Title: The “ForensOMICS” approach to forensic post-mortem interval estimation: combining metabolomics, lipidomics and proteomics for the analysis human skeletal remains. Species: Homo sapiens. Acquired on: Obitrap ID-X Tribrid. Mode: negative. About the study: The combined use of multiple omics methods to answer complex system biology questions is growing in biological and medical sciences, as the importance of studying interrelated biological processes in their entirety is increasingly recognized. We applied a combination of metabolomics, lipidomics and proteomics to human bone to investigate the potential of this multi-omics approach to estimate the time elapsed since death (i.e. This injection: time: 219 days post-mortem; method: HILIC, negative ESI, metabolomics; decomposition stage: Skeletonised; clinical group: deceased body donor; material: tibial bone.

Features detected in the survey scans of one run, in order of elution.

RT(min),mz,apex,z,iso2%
5.31,468.963,6.7e4,-,-
5.31,466.966,5.3e4,-,-
5.31,820.578,4.9e4,-,-
5.31,842.597,4.1e4,1,-
5.31,1158.751,4.0e4,-,-
5.31,482.315,3.4e4,-,-
5.31,658.506,3.0e4,-,-
5.32,561.453,4.9e4,-,-
5.32,535.383,2.9e4,-,-
5.33,777.634,9.4e4,1,-
5.33,809.514,3.8e4,-,-
5.33,659.509,2.7e4,-,-
5.34,1152.699,4.3e4,-,-
5.36,491.248,2.9e4,-,-
5.37,623.448,1.2e5,1,-
5.37,633.435,4.4e4,1,-
5.38,734.503,5.9e4,1,-
5.39,793.511,3.4e4,1,-
5.39,1059.897,2.8e4,1,-
5.40,719.565,7.4e4,1,-
5.40,1085.914,6.4e4,1,-
5.40,672.458,4.8e4,-,-
5.40,877.554,4.4e4,-,-
5.40,1040.765,2.9e4,-,-
5.40,833.602,2.8e4,-,-
5.41,810.584,1.3e5,1,-
5.41,733.500,8.8e4,-,-
5.41,1190.754,6.1e4,-,-
5.41,801.489,2.9e4,-,-
5.42,825.507,4.7e4,1,109
5.42,858.568,3.1e4,-,-
5.42,878.556,2.7e4,-,-
5.43,835.612,1.4e5,1,-
5.43,903.569,9.4e4,1,-
5.43,1189.750,7.9e4,-,-
5.43,1039.763,5.3e4,-,-
5.43,891.510,3.4e4,-,-
5.43,469.911,3.3e4,-,-
5.43,857.564,3.3e4,-,-
5.44,595.503,3.7e4,-,-
